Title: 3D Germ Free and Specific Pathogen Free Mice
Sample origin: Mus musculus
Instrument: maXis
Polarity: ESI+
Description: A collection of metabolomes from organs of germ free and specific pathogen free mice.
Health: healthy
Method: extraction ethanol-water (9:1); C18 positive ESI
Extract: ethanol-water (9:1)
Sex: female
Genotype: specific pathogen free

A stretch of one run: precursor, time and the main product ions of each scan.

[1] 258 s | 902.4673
165.058 / 0.10
199.127 / 0.10
277.137 / 0.13
284.049 / 0.11
284.204 / 0.10
300.179 / 0.10
342.138 / 0.15
357.213 / 1.00
357.280 / 0.14
358.215 / 0.29
388.137 / 0.10
417.150 / 0.10
442.723 / 0.11
462.270 / 0.10
463.249 / 0.10
470.288 / 0.16
471.246 / 0.13
473.189 / 0.10
480.285 / 0.10
541.299 / 0.19
557.246 / 0.10
623.446 / 0.12
632.338 / 0.10
642.825 / 0.11
758.898 / 0.10
780.883 / 0.12
836.914 / 0.12
876.804 / 0.10

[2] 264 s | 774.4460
120.084 / 0.16
129.106 / 0.12
131.933 / 0.14
159.119 / 0.12
173.134 / 0.16
180.080 / 0.14
183.150 / 0.13
191.144 / 0.14
213.155 / 0.13
229.111 / 0.14
326.324 / 0.12
329.145 / 0.15
341.172 / 0.15
344.193 / 0.12
367.823 / 0.15
462.267 / 0.49
465.215 / 0.16
465.250 / 0.13
480.278 / 1.00
481.276 / 0.17
494.257 / 0.15
498.287 / 0.24
499.295 / 0.18
516.293 / 0.44
517.325 / 0.14
560.908 / 0.13
571.284 / 0.13
599.626 / 0.15

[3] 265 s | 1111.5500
146.059 / 0.13
151.084 / 0.14
163.065 / 0.12
337.273 / 0.14
339.145 / 0.11
405.276 / 0.12
419.212 / 0.12
423.365 / 0.15
439.345 / 0.13
462.262 / 0.12
463.274 / 0.12
480.278 / 1.00
481.277 / 0.22
498.289 / 0.47
498.353 / 0.15
499.287 / 0.15
500.296 / 0.12
516.297 / 0.18
517.341 / 0.20
538.274 / 0.26
539.207 / 0.13
580.323 / 0.13
596.252 / 0.11
597.224 / 0.13
666.364 / 0.13
1031.606 / 0.16
1070.972 / 0.12
1102.048 / 0.13

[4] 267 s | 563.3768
86.105 / 0.15
115.092 / 0.12
116.077 / 0.14
126.023 / 0.10
130.053 / 0.13
132.088 / 0.12
136.080 / 0.16
147.080 / 0.16
170.042 / 0.12
179.115 / 0.13
185.135 / 0.10
187.144 / 0.13
199.192 / 0.10
239.960 / 0.11
244.166 / 0.11
245.095 / 0.22
284.244 / 0.11
288.266 / 0.11
322.261 / 0.11
402.060 / 0.11
434.235 / 0.10
500.221 / 0.11
512.213 / 0.10
518.214 / 0.10
518.291 / 0.13
560.253 / 0.20
561.270 / 0.10
563.375 / 1.00

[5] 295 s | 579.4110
83.069 / 0.19
84.053 / 0.14
93.925 / 0.15
101.086 / 0.16
110.073 / 0.16
115.092 / 0.14
119.108 / 0.15
120.088 / 0.15
126.026 / 0.18
130.054 / 0.16
133.109 / 0.14
134.010 / 0.16
145.107 / 0.16
154.885 / 0.16
183.118 / 0.14
201.126 / 0.17
202.117 / 0.17
206.164 / 0.17
251.161 / 0.17
297.739 / 0.16
298.171 / 0.28
307.236 / 0.16
353.112 / 0.17
362.157 / 0.16
363.158 / 0.14
394.263 / 0.16
420.263 / 0.14
579.412 / 1.00

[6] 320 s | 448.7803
86.107 / 0.16
99.117 / 0.18
133.068 / 0.39
133.109 / 0.16
134.076 / 0.17
135.123 / 0.17
139.110 / 0.16
179.052 / 0.17
188.108 / 0.18
214.172 / 0.17
227.151 / 0.18
233.127 / 0.16
235.159 / 0.16
236.087 / 0.16
243.145 / 0.17
243.207 / 0.17
249.164 / 0.17
269.138 / 0.16
270.195 / 0.17
337.250 / 0.19
338.300 / 0.18
345.271 / 0.18
355.266 / 0.37
356.263 / 0.26
373.267 / 0.17
411.225 / 0.26
429.231 / 0.25
447.240 / 1.00

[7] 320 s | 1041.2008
228.218 / 0.13
229.152 / 0.15
373.270 / 0.16
391.283 / 0.16
392.285 / 0.19
406.726 / 0.13
442.334 / 0.17
447.258 / 0.18
481.223 / 0.12
551.321 / 0.14
623.397 / 0.12
631.384 / 0.12
631.431 / 0.14
631.898 / 0.14
632.409 / 1.00
632.913 / 0.94
633.063 / 0.14
633.413 / 0.35
633.911 / 0.29
634.403 / 0.34
635.451 / 0.13
652.924 / 0.13
653.420 / 0.16
653.475 / 0.14
836.051 / 0.17
836.552 / 0.51
837.055 / 0.59
837.557 / 0.39

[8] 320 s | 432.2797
96.048 / 0.27
107.092 / 0.67
109.109 / 0.29
119.053 / 0.27
130.056 / 0.26
135.121 / 0.51
155.086 / 0.31
163.113 / 0.27
165.130 / 0.32
175.149 / 0.28
184.136 / 0.31
189.140 / 0.28
199.155 / 0.27
214.163 / 0.30
226.178 / 0.28
229.165 / 0.28
242.173 / 0.28
270.225 / 0.31
281.189 / 0.29
284.811 / 0.27
306.222 / 0.27
321.273 / 0.29
328.237 / 0.30
355.258 / 0.62
355.281 / 0.30
413.323 / 0.30
430.272 / 0.41
432.277 / 1.00

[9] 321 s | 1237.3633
232.060 / 0.09
373.270 / 0.27
391.282 / 0.83
392.287 / 0.29
407.298 / 0.10
426.318 / 0.13
426.385 / 0.10
427.327 / 0.13
431.276 / 0.40
431.333 / 0.11
432.280 / 0.18
432.353 / 0.09
471.345 / 0.09
515.246 / 0.10
625.404 / 0.10
742.115 / 0.09
814.505 / 0.13
815.587 / 0.08
817.580 / 0.92
817.722 / 0.15
818.584 / 0.64
819.586 / 0.22
821.791 / 0.09
839.563 / 1.00
840.565 / 0.59
841.566 / 0.24
849.126 / 0.09
1186.750 / 0.09

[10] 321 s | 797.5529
101.064 / 0.10
109.111 / 0.10
110.096 / 0.11
135.121 / 0.13
159.094 / 0.10
166.194 / 0.10
207.081 / 0.11
235.037 / 0.09
243.136 / 0.13
245.155 / 0.19
257.159 / 0.09
269.128 / 0.11
305.683 / 0.10
335.244 / 0.10
337.105 / 0.10
353.244 / 1.00
354.251 / 0.37
355.261 / 0.39
356.264 / 0.11
371.259 / 0.92
372.267 / 0.44
373.267 / 0.19
374.280 / 0.11
389.266 / 0.33
390.275 / 0.10
391.283 / 0.12
411.248 / 0.10
583.349 / 0.12

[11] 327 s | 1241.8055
355.863 / 0.04
408.271 / 0.04
428.238 / 0.05
429.082 / 0.04
429.259 / 1.00
429.317 / 0.09
430.025 / 0.04
430.265 / 0.43
431.264 / 0.11
835.532 / 0.53
836.533 / 0.45
837.543 / 0.25
1209.360 / 0.05

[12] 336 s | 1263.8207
253.735 / 0.04
260.056 / 0.05
373.287 / 0.04
390.267 / 0.04
425.011 / 0.05
429.189 / 0.04
442.067 / 0.04
442.255 / 0.05
446.310 / 0.04
447.249 / 0.86
447.353 / 0.05
448.254 / 0.15
449.252 / 0.13
450.240 / 0.05
483.248 / 0.06
487.365 / 0.06
580.615 / 0.05
809.639 / 0.05
854.423 / 0.05
855.143 / 0.04
855.533 / 1.00
856.221 / 0.04
856.532 / 0.71
857.539 / 0.28
859.514 / 0.07
861.553 / 0.07
873.484 / 0.04
1134.400 / 0.05

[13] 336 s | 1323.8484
210.147 / 0.08
323.098 / 0.07
373.271 / 0.13
423.358 / 0.12
424.366 / 0.07
441.368 / 0.22
442.377 / 0.08
455.134 / 0.10
507.272 / 1.00
508.274 / 0.28
509.269 / 0.12
581.372 / 0.07
599.394 / 0.14
600.395 / 0.15
617.409 / 0.09
618.402 / 0.08
635.419 / 0.19
636.417 / 0.17
763.469 / 0.07
769.471 / 0.07
781.464 / 0.10
817.578 / 0.40
818.588 / 0.40
913.506 / 0.17
914.514 / 0.07
915.553 / 0.27
916.568 / 0.17
917.561 / 0.09

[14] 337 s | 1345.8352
431.281 / 0.06
529.255 / 0.10
530.247 / 0.05
839.564 / 1.00
840.564 / 0.60
841.567 / 0.18
842.571 / 0.06
935.489 / 0.06
936.501 / 0.09
937.546 / 0.10
938.537 / 0.09

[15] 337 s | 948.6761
86.111 / 0.13
109.063 / 0.11
129.058 / 0.12
132.077 / 0.11
132.106 / 1.00
147.074 / 0.12
148.118 / 0.10
157.097 / 0.10
261.153 / 0.10
332.109 / 0.11
355.262 / 0.12
384.262 / 0.10
423.362 / 0.13
431.275 / 0.28
442.382 / 0.10
443.383 / 0.16
503.500 / 0.10
525.279 / 0.10
537.657 / 0.10
539.298 / 0.19
540.389 / 0.87
541.393 / 0.47
542.394 / 0.24
549.479 / 0.10
599.389 / 0.10
679.462 / 0.10
780.555 / 0.11
855.522 / 0.27

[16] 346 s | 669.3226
48.924 / 0.15
135.028 / 0.15
159.099 / 0.17
161.134 / 0.14
166.138 / 0.14
175.116 / 0.16
176.035 / 0.14
207.175 / 0.14
219.175 / 0.14
270.160 / 0.14
275.182 / 0.15
279.193 / 0.14
294.178 / 0.13
301.134 / 0.16
355.252 / 0.14
357.284 / 0.17
391.301 / 0.14
397.165 / 0.14
407.307 / 0.16
413.258 / 0.17
418.715 / 0.14
420.348 / 0.13
449.249 / 0.24
491.283 / 0.21
493.289 / 1.00
494.294 / 0.37
576.274 / 0.17
669.322 / 0.72

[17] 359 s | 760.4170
62.943 / 0.15
86.112 / 0.18
140.073 / 0.12
155.105 / 0.12
161.141 / 0.14
170.034 / 0.12
193.009 / 0.14
198.787 / 0.13
223.184 / 0.15
259.208 / 0.12
265.164 / 0.14
290.080 / 0.14
299.139 / 1.00
299.182 / 0.17
300.147 / 0.19
308.090 / 0.29
337.235 / 0.13
357.283 / 0.15
365.185 / 0.13
367.175 / 0.14
415.309 / 0.12
475.176 / 0.75
476.173 / 0.26
555.197 / 0.12
563.231 / 0.14
585.302 / 0.18
659.353 / 0.16
760.424 / 0.16

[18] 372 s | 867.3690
129.108 / 0.08
155.118 / 0.08
200.965 / 0.09
203.106 / 0.35
335.259 / 0.08
347.105 / 0.08
364.992 / 0.08
369.269 / 0.08
401.206 / 0.13
409.259 / 0.09
412.822 / 0.08
429.255 / 0.08
431.184 / 0.07
437.192 / 0.22
438.201 / 0.08
453.167 / 1.00
453.228 / 0.09
454.170 / 0.32
455.161 / 0.20
463.220 / 0.08
499.899 / 0.08
530.362 / 0.08
549.857 / 0.09
563.071 / 0.08
585.867 / 0.09
671.372 / 0.09
714.420 / 0.09
783.485 / 0.08

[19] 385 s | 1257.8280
159.124 / 0.06
191.216 / 0.05
267.953 / 0.06
396.204 / 0.05
453.487 / 0.04
466.263 / 0.05
473.164 / 0.04
473.240 / 1.00
474.242 / 0.39
475.236 / 0.42
476.239 / 0.13
477.277 / 0.04
525.672 / 0.05
536.239 / 0.04
590.313 / 0.04
807.542 / 0.04
807.640 / 0.05
829.549 / 0.08
830.563 / 0.07
862.485 / 0.04
864.208 / 0.04
864.510 / 0.04
865.533 / 0.52
866.544 / 0.24
867.533 / 0.17
868.530 / 0.08
894.838 / 0.04
960.833 / 0.05

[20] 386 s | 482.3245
75.072 / 0.09
86.101 / 0.10
87.050 / 0.08
89.049 / 0.11
104.112 / 0.20
115.966 / 0.08
125.003 / 0.08
131.108 / 0.09
142.956 / 0.08
155.014 / 0.09
176.996 / 0.09
184.075 / 1.00
185.078 / 0.14
185.135 / 0.08
223.098 / 0.10
228.207 / 0.10
255.139 / 0.09
258.114 / 0.09
263.194 / 0.10
263.236 / 0.10
296.198 / 0.08
299.258 / 0.16
357.271 / 0.15
357.312 / 0.08
358.866 / 0.10
446.303 / 0.09
447.181 / 0.09
482.325 / 0.16

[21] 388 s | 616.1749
72.060 / 0.12
107.092 / 0.15
109.105 / 0.10
124.045 / 0.14
145.059 / 0.10
167.983 / 0.11
177.113 / 0.11
200.980 / 0.12
250.160 / 0.11
255.219 / 0.12
303.200 / 0.12
333.149 / 0.11
334.094 / 0.11
338.274 / 0.11
342.039 / 0.12
345.160 / 0.11
435.173 / 0.12
446.248 / 0.11
457.244 / 0.17
478.280 / 0.11
490.666 / 0.14
517.319 / 0.11
533.375 / 0.12
538.229 / 0.11
557.153 / 0.38
558.167 / 0.12
614.180 / 0.13
616.176 / 1.00

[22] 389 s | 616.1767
86.105 / 0.10
137.101 / 0.13
155.023 / 0.14
167.978 / 0.13
177.174 / 0.13
184.074 / 0.11
225.103 / 0.11
252.274 / 0.11
271.138 / 0.12
279.156 / 0.12
309.274 / 0.11
313.282 / 0.12
315.170 / 0.12
333.157 / 0.11
337.106 / 0.13
399.248 / 0.13
436.771 / 0.11
495.367 / 0.12
516.294 / 0.11
517.862 / 0.11
555.169 / 0.11
557.160 / 0.33
557.196 / 0.12
558.169 / 0.19
559.177 / 0.16
599.247 / 0.12
614.185 / 0.14
616.175 / 1.00

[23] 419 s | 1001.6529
104.112 / 0.09
184.077 / 0.04
482.355 / 0.07
522.354 / 1.00
523.357 / 0.25
524.358 / 0.06
544.335 / 0.27
545.342 / 0.05
546.341 / 0.05

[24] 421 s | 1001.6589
104.110 / 0.11
184.079 / 0.04
360.702 / 0.04
456.255 / 0.04
474.527 / 0.04
480.341 / 0.16
481.350 / 0.09
482.356 / 0.07
485.263 / 0.07
502.314 / 0.04
504.340 / 0.05
518.314 / 0.07
519.331 / 0.04
522.356 / 1.00
523.360 / 0.31
523.864 / 0.04
524.356 / 0.13
543.972 / 0.05
544.339 / 0.54
545.339 / 0.33
546.338 / 0.08
664.283 / 0.04

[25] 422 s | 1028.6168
104.112 / 0.11
186.186 / 0.08
257.096 / 0.09
294.189 / 0.06
416.838 / 0.09
473.272 / 0.08
481.354 / 0.06
486.260 / 0.07
496.332 / 0.06
500.036 / 0.09
502.355 / 0.06
511.341 / 0.07
518.330 / 0.12
519.346 / 0.08
522.355 / 0.36
522.427 / 0.06
523.354 / 0.09
523.418 / 0.10
544.134 / 0.07
544.337 / 1.00
544.396 / 0.10
545.342 / 0.27
548.762 / 0.07
582.269 / 0.07
707.361 / 0.07
750.299 / 0.08
809.442 / 0.07
877.358 / 0.07

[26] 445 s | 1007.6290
184.073 / 0.10
341.302 / 0.28
341.357 / 0.04
342.305 / 0.09
421.272 / 0.08
422.267 / 0.04
464.311 / 0.15
465.309 / 0.10
482.323 / 1.00
483.329 / 0.27
484.327 / 0.06
504.302 / 0.04
524.371 / 0.22
525.372 / 0.04
526.290 / 0.19
526.363 / 0.06
527.292 / 0.10

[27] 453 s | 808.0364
104.113 / 0.54
111.989 / 0.17
194.828 / 0.13
237.077 / 0.16
250.282 / 0.14
263.165 / 0.12
263.245 / 0.12
277.213 / 0.13
367.316 / 0.16
377.226 / 0.13
415.986 / 0.15
488.287 / 0.23
504.375 / 0.18
507.126 / 0.14
509.335 / 0.13
524.369 / 0.13
541.855 / 0.14
546.351 / 1.00
546.440 / 0.16
547.354 / 0.63
548.347 / 0.24
549.377 / 0.16
573.334 / 0.16
666.313 / 0.15
672.469 / 0.14
774.287 / 0.14
786.420 / 0.12
806.396 / 0.13

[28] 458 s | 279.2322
83.889 / 0.11
91.062 / 0.11
93.045 / 0.13
93.073 / 0.10
96.099 / 0.12
107.092 / 0.13
117.907 / 0.09
120.932 / 0.12
121.029 / 0.12
121.046 / 0.10
122.037 / 0.09
141.075 / 0.11
148.920 / 0.09
149.027 / 1.00
150.028 / 0.11
150.096 / 0.10
151.192 / 0.08
179.084 / 0.11
182.935 / 0.10
195.122 / 0.08
204.091 / 0.12
214.070 / 0.12
215.238 / 0.10
217.102 / 0.10
221.004 / 0.09
235.114 / 0.07
250.179 / 0.09
279.233 / 0.07

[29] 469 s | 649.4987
319.224 / 0.06
320.230 / 0.04
321.239 / 1.00
322.242 / 0.21
323.216 / 0.05
323.253 / 0.11
351.253 / 0.09
352.253 / 0.04

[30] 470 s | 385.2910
79.060 / 0.10
81.079 / 0.07
82.983 / 0.07
95.021 / 0.10
111.122 / 0.07
112.126 / 0.06
121.070 / 0.07
123.121 / 0.07
130.090 / 0.06
135.084 / 0.07
135.121 / 0.08
137.099 / 0.06
149.138 / 0.06
159.024 / 0.07
186.121 / 0.08
191.950 / 0.08
208.996 / 0.07
223.127 / 0.08
279.256 / 0.08
293.129 / 0.08
322.664 / 0.06
324.324 / 0.24
325.325 / 0.07
326.177 / 0.07
329.203 / 0.06
341.205 / 0.07
349.260 / 0.08
385.290 / 1.00

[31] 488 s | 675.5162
89.064 / 0.07
97.107 / 0.06
221.095 / 0.06
276.059 / 0.06
309.095 / 0.06
318.207 / 0.06
319.121 / 0.05
319.150 / 0.07
319.226 / 0.28
319.260 / 0.09
320.232 / 0.13
321.126 / 0.06
321.159 / 0.06
321.239 / 1.00
322.245 / 0.35
322.301 / 0.07
323.127 / 0.05
323.161 / 0.09
325.247 / 0.06
345.230 / 0.06
347.241 / 0.05
352.359 / 0.07
375.257 / 0.07
377.266 / 0.90
378.271 / 0.20
379.272 / 0.07
391.324 / 0.05
510.326 / 0.05

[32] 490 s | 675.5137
124.943 / 0.09
131.003 / 0.08
164.933 / 0.08
173.861 / 0.08
263.129 / 0.07
263.236 / 0.07
267.224 / 0.07
277.220 / 0.07
300.158 / 0.07
303.051 / 0.08
317.168 / 0.07
319.265 / 0.12
319.320 / 0.07
320.227 / 0.08
321.240 / 0.89
322.208 / 0.09
322.244 / 0.25
323.166 / 0.13
323.254 / 0.08
340.761 / 0.10
349.238 / 0.11
353.292 / 0.08
365.296 / 0.09
377.267 / 1.00
378.268 / 0.27
414.281 / 0.08
583.114 / 0.08
615.390 / 0.10

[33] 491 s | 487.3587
53.958 / 0.15
95.093 / 0.09
108.053 / 0.11
109.101 / 0.10
132.107 / 0.09
133.102 / 0.09
154.075 / 0.13
172.973 / 0.11
174.091 / 0.08
183.115 / 0.11
190.055 / 0.09
191.070 / 0.08
202.086 / 0.13
213.120 / 0.11
223.032 / 0.11
243.133 / 0.09
253.159 / 0.19
326.260 / 0.08
339.293 / 0.10
341.988 / 0.09
369.155 / 0.09
379.285 / 0.09
383.301 / 0.09
389.309 / 0.10
443.313 / 0.09
447.328 / 0.10
463.280 / 0.11
487.359 / 1.00

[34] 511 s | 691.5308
174.194 / 0.20
239.237 / 0.57
247.097 / 0.17
260.739 / 0.23
261.146 / 0.17
286.292 / 0.19
287.935 / 0.18
293.099 / 0.17
311.154 / 0.17
313.274 / 0.36
319.260 / 0.17
334.242 / 0.20
345.149 / 0.18
347.253 / 0.24
349.234 / 0.30
350.259 / 0.28
353.265 / 0.40
354.272 / 0.19
357.238 / 0.20
359.187 / 0.27
359.255 / 0.29
361.272 / 0.61
363.160 / 0.17
363.286 / 1.00
365.229 / 0.17
375.299 / 0.18
407.267 / 0.19
691.531 / 0.73

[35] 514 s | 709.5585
351.249 / 0.09
353.266 / 1.00
354.270 / 0.22
355.273 / 0.04
379.282 / 0.86
380.284 / 0.25

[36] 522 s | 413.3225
79.060 / 0.12
81.072 / 0.09
91.060 / 0.11
94.992 / 0.11
108.852 / 0.11
119.092 / 0.08
135.070 / 0.13
140.078 / 0.08
147.116 / 0.08
153.058 / 0.15
162.081 / 0.10
163.113 / 0.08
165.071 / 0.09
189.099 / 0.09
204.023 / 0.09
207.127 / 0.11
221.189 / 0.12
227.177 / 0.08
241.042 / 0.09
249.123 / 0.08
271.082 / 0.08
272.153 / 0.08
289.306 / 0.11
311.220 / 0.11
352.257 / 0.08
378.772 / 0.08
383.277 / 0.08
413.324 / 1.00

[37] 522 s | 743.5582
81.082 / 0.11
116.075 / 0.13
184.078 / 0.11
188.771 / 0.13
204.088 / 0.19
206.201 / 0.11
259.050 / 0.11
266.993 / 0.15
270.276 / 0.13
289.104 / 0.12
338.269 / 0.13
339.892 / 0.12
375.283 / 0.12
379.279 / 0.29
385.270 / 0.17
387.275 / 0.16
388.252 / 0.12
389.262 / 0.21
405.270 / 0.13
413.213 / 0.16
415.209 / 0.20
417.301 / 0.11
425.351 / 0.11
445.248 / 0.16
553.349 / 0.12
563.202 / 0.11
640.441 / 0.11
743.563 / 1.00

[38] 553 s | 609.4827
71.945 / 0.06
83.098 / 0.08
110.108 / 0.09
123.050 / 0.06
184.076 / 0.13
205.192 / 0.06
257.099 / 0.06
268.115 / 0.07
270.101 / 0.06
306.755 / 0.07
307.215 / 0.09
321.234 / 0.08
323.125 / 0.08
324.230 / 0.08
327.226 / 1.00
327.261 / 0.07
328.229 / 0.16
355.070 / 0.07
377.261 / 0.07
418.988 / 0.07
495.296 / 0.06
505.340 / 0.07
529.414 / 0.06
569.314 / 0.06
606.524 / 0.07
607.310 / 0.07
607.447 / 0.08
609.486 / 0.06

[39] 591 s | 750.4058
117.094 / 0.22
127.972 / 0.13
131.042 / 0.11
157.102 / 0.15
166.130 / 0.18
171.119 / 0.11
202.032 / 0.13
205.109 / 0.21
309.102 / 0.14
362.115 / 0.11
364.255 / 0.14
447.291 / 0.13
537.406 / 0.20
570.529 / 0.11
573.396 / 0.11
579.404 / 0.11
586.021 / 0.11
599.509 / 0.12
608.567 / 0.13
611.513 / 0.11
617.885 / 0.12
709.382 / 1.00
710.380 / 0.60
711.377 / 0.76
712.381 / 0.21
713.418 / 0.11
747.562 / 0.14
748.426 / 0.12

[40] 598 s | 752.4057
91.064 / 0.08
96.927 / 0.10
111.084 / 0.08
115.079 / 0.09
117.098 / 0.09
184.084 / 0.09
186.131 / 0.09
241.103 / 0.09
250.955 / 0.08
311.115 / 0.08
315.128 / 0.08
357.905 / 0.09
361.274 / 0.13
361.301 / 0.13
365.135 / 0.11
385.272 / 0.11
386.284 / 0.09
387.232 / 0.09
398.306 / 0.08
413.269 / 0.17
414.263 / 0.12
575.920 / 0.08
609.640 / 0.11
709.375 / 1.00
710.383 / 0.35
711.382 / 0.55
712.380 / 0.33
749.214 / 0.09

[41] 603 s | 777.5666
117.095 / 0.11
127.087 / 0.15
133.090 / 0.11
156.020 / 0.10
165.106 / 0.11
169.037 / 0.10
184.074 / 0.22
186.124 / 0.13
218.930 / 0.14
223.884 / 0.12
233.174 / 0.18
273.196 / 0.12
319.082 / 0.11
373.221 / 0.10
376.951 / 0.13
410.755 / 0.13
411.816 / 0.12
430.399 / 0.11
471.076 / 0.10
476.259 / 0.10
484.174 / 0.11
492.331 / 0.13
496.339 / 0.10
580.418 / 0.11
589.340 / 0.10
593.372 / 0.11
609.110 / 0.14
777.572 / 1.00

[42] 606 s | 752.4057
87.055 / 0.07
167.110 / 0.07
206.992 / 0.07
239.086 / 0.07
265.071 / 0.08
275.142 / 0.06
281.133 / 0.06
320.142 / 0.07
329.163 / 0.06
345.208 / 0.06
393.229 / 0.07
402.208 / 0.07
413.318 / 0.07
443.137 / 0.06
463.275 / 0.07
505.313 / 0.06
523.295 / 0.06
709.379 / 1.00
710.383 / 0.27
710.470 / 0.09
710.485 / 0.11
711.377 / 0.45
711.518 / 0.09
711.899 / 0.06
712.383 / 0.14
713.383 / 0.11
733.407 / 0.07
752.406 / 0.06

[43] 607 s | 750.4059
107.967 / 0.05
121.105 / 0.05
138.062 / 0.05
153.033 / 0.06
221.116 / 0.06
242.292 / 0.08
246.049 / 0.06
249.230 / 0.06
265.148 / 0.06
276.886 / 0.07
279.125 / 0.06
283.253 / 0.06
287.066 / 0.08
305.110 / 0.06
335.214 / 0.07
342.808 / 0.08
352.190 / 0.07
469.397 / 0.06
504.683 / 0.06
533.076 / 0.06
709.379 / 1.00
709.473 / 0.08
710.382 / 0.45
711.381 / 0.39
712.385 / 0.17
713.369 / 0.10
747.523 / 0.06
747.653 / 0.06

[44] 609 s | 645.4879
123.047 / 0.13
129.099 / 0.12
137.054 / 0.10
157.080 / 0.11
189.165 / 0.11
193.120 / 0.09
226.166 / 0.09
250.188 / 0.13
259.127 / 0.09
264.128 / 0.11
281.141 / 0.18
282.138 / 0.11
291.169 / 0.12
295.186 / 0.10
305.225 / 0.09
309.165 / 0.11
424.327 / 0.09
441.289 / 0.11
445.366 / 0.11
461.275 / 0.11
477.220 / 0.10
485.392 / 0.10
538.326 / 0.12
589.487 / 0.11
607.073 / 0.10
641.937 / 0.12
643.565 / 0.10
645.491 / 1.00

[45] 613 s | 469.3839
95.092 / 0.10
109.115 / 0.08
124.048 / 0.09
143.898 / 0.08
151.155 / 0.07
165.092 / 0.09
170.032 / 0.08
191.185 / 0.08
193.194 / 0.07
213.181 / 0.07
221.003 / 0.08
255.060 / 0.07
269.272 / 0.09
297.170 / 0.07
319.185 / 0.07
321.309 / 0.08
331.211 / 0.09
341.161 / 0.07
349.859 / 0.08
357.207 / 0.09
365.391 / 0.08
377.226 / 0.07
395.254 / 0.08
403.006 / 0.07
409.219 / 0.09
425.343 / 0.07
452.793 / 0.07
469.384 / 1.00

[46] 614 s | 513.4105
83.092 / 0.03
109.107 / 0.03
111.124 / 0.03
111.892 / 0.03
118.086 / 0.03
121.068 / 0.03
132.106 / 0.03
137.057 / 0.03
153.060 / 0.03
183.114 / 0.03
203.081 / 0.03
209.131 / 0.03
213.012 / 0.03
245.070 / 0.04
283.272 / 0.03
284.264 / 0.03
301.197 / 0.04
306.824 / 0.03
318.782 / 0.03
324.201 / 0.03
324.935 / 0.03
419.671 / 0.03
435.093 / 0.03
459.244 / 0.03
483.921 / 0.04
484.997 / 0.03
511.356 / 0.06
513.411 / 1.00

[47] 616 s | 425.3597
88.084 / 0.04
111.086 / 0.03
164.084 / 0.04
175.113 / 0.05
181.084 / 0.05
183.185 / 0.04
189.017 / 0.04
196.109 / 0.03
205.078 / 0.03
211.111 / 0.04
235.156 / 0.05
237.105 / 0.03
266.139 / 0.03
287.204 / 0.04
289.256 / 0.04
295.175 / 0.04
308.110 / 0.04
324.322 / 0.04
331.222 / 0.04
353.134 / 0.04
357.376 / 0.03
383.460 / 0.04
408.258 / 0.04
410.044 / 0.03
422.045 / 0.03
423.153 / 0.04
423.205 / 0.03
425.359 / 1.00

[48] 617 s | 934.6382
396.219 / 0.16
415.176 / 0.19
429.275 / 0.14
430.821 / 0.15
471.235 / 0.39
472.241 / 0.26
473.260 / 0.15
527.297 / 1.00
528.307 / 0.25
563.218 / 0.28
581.235 / 0.39
582.238 / 0.22
584.641 / 0.15
619.309 / 0.24
637.298 / 0.51
638.302 / 0.42
639.302 / 0.30
639.427 / 0.16
675.359 / 0.25
676.370 / 0.18
693.363 / 0.56
694.370 / 0.42
731.411 / 0.25
732.414 / 0.16
733.417 / 0.16
749.423 / 0.72
750.424 / 0.33
934.643 / 0.32

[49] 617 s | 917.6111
209.082 / 0.10
219.101 / 0.11
219.175 / 0.10
268.125 / 0.10
349.873 / 0.11
415.177 / 0.68
416.180 / 0.33
471.240 / 0.74
472.239 / 0.29
525.771 / 0.10
527.301 / 1.00
528.303 / 0.34
528.377 / 0.12
563.225 / 0.17
564.230 / 0.14
581.238 / 0.83
583.354 / 0.19
620.291 / 0.15
637.309 / 0.20
638.308 / 0.10
639.300 / 0.10
675.344 / 0.12
676.353 / 0.19
677.370 / 0.10
693.366 / 0.21
694.377 / 0.12
731.409 / 0.16
732.410 / 0.11

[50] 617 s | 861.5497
205.126 / 0.15
220.181 / 0.19
267.121 / 0.15
323.182 / 0.15
324.363 / 0.17
353.198 / 0.16
373.978 / 0.17
404.671 / 0.16
415.175 / 1.00
446.961 / 0.19
452.196 / 0.16
460.059 / 0.16
471.243 / 0.49
471.314 / 0.20
472.246 / 0.16
527.302 / 0.58
527.368 / 0.17
528.304 / 0.39
563.234 / 0.24
564.230 / 0.24
581.233 / 0.63
582.245 / 0.15
619.296 / 0.29
620.300 / 0.21
637.297 / 0.23
675.347 / 0.19
676.434 / 0.21
731.422 / 0.21

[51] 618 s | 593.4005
98.922 / 0.14
105.013 / 0.14
125.101 / 0.13
148.084 / 0.13
149.070 / 0.13
167.072 / 0.25
177.057 / 0.13
195.071 / 0.14
195.122 / 0.16
211.059 / 0.16
213.074 / 0.32
213.105 / 0.13
249.227 / 0.15
282.317 / 0.16
297.153 / 0.14
302.253 / 0.16
309.139 / 0.13
311.045 / 0.13
315.118 / 0.15
345.293 / 0.13
412.233 / 0.15
462.424 / 0.13
464.516 / 0.13
479.264 / 0.23
495.380 / 0.15
533.368 / 0.36
591.392 / 0.34
593.396 / 1.00
